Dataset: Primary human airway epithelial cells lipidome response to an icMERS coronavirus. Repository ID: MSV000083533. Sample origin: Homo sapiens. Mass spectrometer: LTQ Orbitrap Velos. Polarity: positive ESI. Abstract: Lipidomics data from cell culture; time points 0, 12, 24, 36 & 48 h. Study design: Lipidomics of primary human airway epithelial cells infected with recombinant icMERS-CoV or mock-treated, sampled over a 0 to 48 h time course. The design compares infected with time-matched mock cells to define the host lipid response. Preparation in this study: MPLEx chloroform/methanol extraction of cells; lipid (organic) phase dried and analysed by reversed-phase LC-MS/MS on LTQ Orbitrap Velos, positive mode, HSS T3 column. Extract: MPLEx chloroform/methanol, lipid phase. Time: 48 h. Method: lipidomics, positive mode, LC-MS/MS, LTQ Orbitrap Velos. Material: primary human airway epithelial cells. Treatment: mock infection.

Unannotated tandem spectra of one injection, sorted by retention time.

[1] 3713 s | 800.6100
184.0717, 26 | 657.7019, 8 | 658.7577, 13 | 659.6932, 100 | 660.4469, 5 | 782.8005, 5

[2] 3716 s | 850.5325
207.1204, 18 | 325.2373, 16 | 353.2841, 19 | 443.3700, 24 | 457.3470, 23 | 547.4471, 15 | 599.5358, 20 | 667.6929, 34 | 677.5135, 44 | 755.5706, 32 | 763.5551, 45 | 790.6909, 33 | 791.6743, 100 | 832.8755, 39

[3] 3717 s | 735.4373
184.0763, 35 | 322.0366, 25 | 361.4133, 36 | 379.4193, 100 | 593.7086, 5 | 615.7192, 4 | 637.7495, 6 | 716.8041, 7 | 718.3074, 44

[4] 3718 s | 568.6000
267.2761, 21 | 268.2874, 21 | 296.3378, 26 | 300.3252, 100 | 301.2860, 9 | 311.3220, 8 | 312.3438, 7 | 424.5051, 8 | 438.5279, 10 | 452.5428, 8 | 466.6791, 9 | 549.6644, 16 | 550.6713, 69 | 551.6930, 11

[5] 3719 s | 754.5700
363.3185, 28 | 364.2755, 55 | 365.3294, 9 | 390.3155, 24 | 391.3745, 27 | 392.3109, 100 | 393.0210, 7 | 613.6225, 4 | 710.6353, 7 | 711.6007, 17 | 736.6605, 33

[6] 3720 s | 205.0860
81.0018, 3 | 119.1149, 8 | 121.1291, 10 | 135.1519, 5 | 145.0771, 9 | 149.0479, 100 | 149.8348, 3 | 164.0732, 29 | 187.0030, 18 | 194.9490, 3

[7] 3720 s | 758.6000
184.0731, 100 | 340.2926, 5 | 367.3206, 12 | 368.3239, 21 | 369.3269, 14 | 391.2794, 4

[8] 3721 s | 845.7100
184.0578, 100 | 659.7686, 10 | 660.7134, 78 | 786.6968, 6 | 827.7506, 18

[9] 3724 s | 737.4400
322.0289, 27 | 323.0103, 14 | 323.9817, 27 | 361.3866, 39 | 362.4213, 35 | 363.4236, 18 | 379.3549, 100 | 380.4534, 47 | 481.3266, 13 | 613.7158, 6 | 664.5592, 6 | 718.8113, 11 | 719.8604, 49 | 720.5012, 74

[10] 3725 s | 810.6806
146.9816, 100 | 184.0731, 48 | 207.9978, 5 | 467.2526, 4 | 605.5495, 42 | 627.5297, 62 | 751.5161, 18

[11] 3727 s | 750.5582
412.3221, 10 | 575.6459, 4 | 587.6326, 5 | 609.7410, 10 | 626.6929, 49 | 627.6656, 8 | 652.8394, 6 | 663.6218, 8 | 690.7378, 4 | 692.7412, 7 | 707.6163, 100 | 732.1726, 5 | 732.8518, 15 | 733.6951, 4

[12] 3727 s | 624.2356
149.0447, 59 | 150.0436, 13 | 167.0552, 19 | 221.0841, 100 | 222.0843, 45 | 225.0426, 89 | 226.0428, 37 | 239.0946, 69 | 240.0951, 36 | 281.0502, 18 | 295.1028, 32 | 296.1037, 33 | 299.0612, 35 | 300.0618, 23

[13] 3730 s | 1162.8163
558.3226, 24 | 560.3668, 28 | 656.1030, 27 | 657.9116, 45 | 658.8018, 63 | 675.0389, 34 | 675.9049, 68 | 676.8088, 78 | 1000.0781, 34 | 1000.9359, 100 | 1034.4177, 24 | 1104.2820, 40 | 1131.0035, 24 | 1145.1918, 88

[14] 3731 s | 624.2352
149.0446, 57 | 167.0551, 19 | 207.0319, 5 | 209.0111, 4 | 221.0841, 100 | 225.0426, 95 | 239.0946, 69 | 281.0508, 23 | 295.1028, 36 | 299.0612, 41 | 313.1130, 8 | 355.0698, 9 | 359.0276, 5 | 369.1216, 13

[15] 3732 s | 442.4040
338.3923, 100 | 382.3505, 6 | 407.3117, 4 | 424.3978, 15 | 425.4305, 8

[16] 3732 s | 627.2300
149.0446, 82 | 151.0413, 28 | 167.0551, 28 | 221.0841, 72 | 222.0844, 55 | 223.0805, 43 | 225.0425, 100 | 226.0424, 62 | 227.0387, 57 | 239.0943, 52 | 240.0947, 35 | 241.0913, 39 | 299.0613, 26 | 300.0620, 28

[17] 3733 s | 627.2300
221.0810, 22 | 222.0612, 20 | 223.0580, 18 | 295.1165, 16 | 296.0949, 20 | 297.1043, 22 | 298.1028, 13 | 369.1090, 9 | 370.1656, 21 | 371.1520, 23 | 372.1435, 24 | 446.1618, 11 | 608.7191, 45 | 610.1094, 100

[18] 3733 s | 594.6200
296.3355, 7 | 310.3596, 6 | 324.3461, 5 | 338.3727, 9 | 366.4251, 5 | 576.7211, 100 | 577.6964, 33

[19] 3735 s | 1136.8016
436.2906, 27 | 533.2000, 31 | 534.2987, 26 | 630.9443, 30 | 631.7842, 48 | 632.7500, 47 | 648.8779, 23 | 649.7801, 46 | 650.8560, 100 | 812.8851, 27 | 974.4283, 37 | 975.0468, 27 | 1101.3057, 25 | 1119.0233, 44

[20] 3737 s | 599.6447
132.1382, 21 | 468.5133, 100

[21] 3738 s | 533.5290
95.0854, 63 | 97.1011, 35 | 109.1010, 100 | 111.1167, 27 | 113.0596, 60 | 123.1166, 84 | 137.0960, 28 | 137.1323, 66 | 151.1478, 52 | 155.1061, 34 | 165.1269, 24 | 165.1635, 26 | 179.1430, 23 | 533.5227, 70

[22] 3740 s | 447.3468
85.0765, 19 | 99.0831, 18 | 141.1054, 74 | 149.0717, 6 | 289.1222, 100 | 307.2082, 33 | 429.4821, 5 | 431.2432, 4

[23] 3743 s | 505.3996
123.0897, 8 | 151.1317, 10 | 193.1828, 8 | 283.0063, 6 | 338.4158, 8 | 379.4392, 5 | 417.2408, 7 | 421.4910, 5 | 445.4843, 6 | 447.4850, 7 | 469.5555, 15 | 487.5152, 100 | 488.4747, 7 | 497.2792, 7

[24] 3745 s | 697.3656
305.3352, 19 | 311.2793, 7 | 323.2706, 100 | 324.0559, 4 | 339.9995, 32 | 566.7368, 11 | 599.5804, 7 | 641.5244, 7 | 661.8162, 3 | 678.8009, 20 | 679.8575, 36 | 680.4951, 50

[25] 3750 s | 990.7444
258.0977, 24 | 378.1967, 54 | 437.4813, 15 | 547.5984, 23 | 595.5615, 16 | 600.4744, 10 | 818.5730, 14 | 860.6254, 12 | 897.1062, 11 | 905.6515, 10 | 930.8804, 23 | 932.8186, 24 | 972.9207, 100 | 973.8638, 13

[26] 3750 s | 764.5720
102.1276, 19 | 184.0730, 100 | 185.0768, 22 | 186.0775, 15 | 292.2991, 25 | 320.3304, 4

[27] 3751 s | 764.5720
184.0447, 90 | 184.9652, 36 | 292.3243, 47 | 465.4121, 32 | 467.3775, 31 | 491.4552, 34 | 579.5999, 31 | 623.6533, 28 | 640.7284, 29 | 705.7996, 23 | 721.6797, 38 | 745.7632, 26 | 746.6926, 100 | 747.7240, 39

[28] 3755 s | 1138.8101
534.5107, 24 | 552.8674, 23 | 578.3105, 23 | 790.5574, 21 | 826.8298, 30 | 966.1268, 17 | 1036.5264, 34 | 1053.7236, 17 | 1079.0770, 29 | 1093.2330, 18 | 1107.2493, 27 | 1109.1293, 18 | 1120.6337, 54 | 1121.2468, 100

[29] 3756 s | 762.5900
184.0051, 100 | 185.0038, 14 | 186.0058, 5 | 577.6530, 16 | 638.7347, 3 | 744.7626, 9 | 745.7280, 6

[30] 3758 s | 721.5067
184.0455, 100 | 336.1269, 5 | 371.1420, 7 | 580.8359, 7 | 597.6272, 7 | 606.6129, 14 | 661.4532, 5 | 663.0638, 8 | 663.7822, 7 | 676.7676, 6 | 686.7400, 10 | 702.8007, 18 | 703.8356, 31 | 704.7682, 6
